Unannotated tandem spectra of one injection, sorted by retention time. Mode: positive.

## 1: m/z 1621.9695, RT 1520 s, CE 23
dominant (above 50% of base peak): [1621.975,202.089]
major (20-50%): [1128.041,902.845,900.585,818.721,805.261,442.054,354.748,310.286,280.337,272.065,261.477,260.389,247.905,167.903]

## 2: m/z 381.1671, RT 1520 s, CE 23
dominant (above 50% of base peak): [381.167]
minor (5-20%): [333.115,120.068,54.977]
trace (below 5%): [76.077,52.935]

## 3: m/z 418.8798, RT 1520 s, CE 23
dominant (above 50% of base peak): [357.796,330.071,329.363,241.723,198.000,78.893]

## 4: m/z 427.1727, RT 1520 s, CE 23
dominant (above 50% of base peak): [427.173]
major (20-50%): [83.978]
minor (5-20%): [257.266,251.161]

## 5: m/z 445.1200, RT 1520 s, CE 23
dominant (above 50% of base peak): [359.028]
major (20-50%): [443.357,319.776,288.005,263.262,145.036,56.986]

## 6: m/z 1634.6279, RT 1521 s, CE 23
dominant (above 50% of base peak): [1552.019,959.679,594.463,518.689,512.525,481.207,188.654,172.699]

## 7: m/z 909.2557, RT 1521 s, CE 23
dominant (above 50% of base peak): [889.390,648.852,202.089,109.427,104.227]

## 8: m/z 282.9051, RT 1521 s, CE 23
dominant (above 50% of base peak): [247.463,124.700,107.658,104.235,89.833,76.885,74.782,68.239,54.924]

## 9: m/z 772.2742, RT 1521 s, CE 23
dominant (above 50% of base peak): [710.131,693.707,681.863,657.090,588.819,550.559,469.327,466.788,369.122,228.753,107.967,80.948]

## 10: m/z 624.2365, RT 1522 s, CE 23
dominant (above 50% of base peak): [574.234,183.943,132.094,117.910]

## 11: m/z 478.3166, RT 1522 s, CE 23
dominant (above 50% of base peak): [454.970,442.209,339.157,157.834,105.020,99.035,91.896]

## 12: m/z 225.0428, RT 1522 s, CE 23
dominant (above 50% of base peak): [225.043]
major (20-50%): [163.167,117.933,104.999,101.884,93.039,92.019,71.021,50.076]

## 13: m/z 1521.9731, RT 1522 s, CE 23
dominant (above 50% of base peak): [1521.969]
major (20-50%): [1501.827]
minor (5-20%): [873.892,825.143,797.374,473.100,297.573,282.452,256.957,167.922,155.057]

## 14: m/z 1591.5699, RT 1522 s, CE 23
dominant (above 50% of base peak): [1366.038,999.042,560.535,544.393,477.511,473.179,413.738,328.612,322.836,269.353,261.327,219.865,208.971,179.987,176.383]

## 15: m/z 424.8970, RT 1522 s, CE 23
dominant (above 50% of base peak): [293.332,103.078,103.030]

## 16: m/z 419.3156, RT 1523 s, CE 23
dominant (above 50% of base peak): [393.482,282.905,268.032,266.738,247.251,237.193,193.938,109.102,100.021,99.857,85.884,62.995,51.050]

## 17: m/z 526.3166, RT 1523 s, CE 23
dominant (above 50% of base peak): [232.660,183.069,147.898,134.184,116.867,72.601,71.435,60.635,60.187]

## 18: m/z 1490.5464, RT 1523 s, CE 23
dominant (above 50% of base peak): [1423.319,1362.216,759.948,655.563,507.906,456.686,449.948,424.274,187.816,175.967]

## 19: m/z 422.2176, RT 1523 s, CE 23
dominant (above 50% of base peak): [352.082,343.303,256.108,126.931,126.010,100.036,89.905]

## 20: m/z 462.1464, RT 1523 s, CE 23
dominant (above 50% of base peak): [297.224,274.295,240.989,182.987,170.082,162.060,150.195,81.908,61.983,52.983]

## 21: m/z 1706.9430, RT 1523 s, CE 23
dominant (above 50% of base peak): [1390.190,1160.238,770.521,514.346,423.037,342.199]

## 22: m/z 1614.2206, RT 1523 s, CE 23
dominant (above 50% of base peak): [1485.703,1438.783,1417.055,1132.467,839.628,359.880,339.018,318.000]

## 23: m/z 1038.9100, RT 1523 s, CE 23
dominant (above 50% of base peak): [794.782,245.101,200.157,194.926]

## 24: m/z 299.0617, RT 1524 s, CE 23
dominant (above 50% of base peak): [299.062,281.052,202.066]
major (20-50%): [81.897,68.006]

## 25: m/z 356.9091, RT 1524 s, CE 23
dominant (above 50% of base peak): [287.006,203.781,55.936]

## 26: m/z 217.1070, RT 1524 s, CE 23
dominant (above 50% of base peak): [217.107]
major (20-50%): [155.071]
minor (5-20%): [159.978]

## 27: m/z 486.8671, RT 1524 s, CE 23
dominant (above 50% of base peak): [444.385,372.935,288.922,287.193,213.092,183.127,84.042,81.897,68.089]

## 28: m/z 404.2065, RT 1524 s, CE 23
dominant (above 50% of base peak): [243.138,146.074,86.008,78.019,67.027,54.034]

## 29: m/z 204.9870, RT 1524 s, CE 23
dominant (above 50% of base peak): [204.987]
major (20-50%): [88.978]
minor (5-20%): [155.119,121.835]

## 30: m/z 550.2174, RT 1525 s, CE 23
dominant (above 50% of base peak): [507.658,492.101,317.898,188.782,175.942,153.984,106.050]

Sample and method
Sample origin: Homo sapiens
MS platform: Thermo Orbitrap Exploris 240
This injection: strain: HFF-hTERT fibroblasts; material: cultured fibroblast cells; time: 48 hours post infection; treatment: HCMV infection (TB40/E-GFP); chromatography: Reversed phase; Phenomenex Kinetex C18 (100 x 2.1mm,2.6um)
Data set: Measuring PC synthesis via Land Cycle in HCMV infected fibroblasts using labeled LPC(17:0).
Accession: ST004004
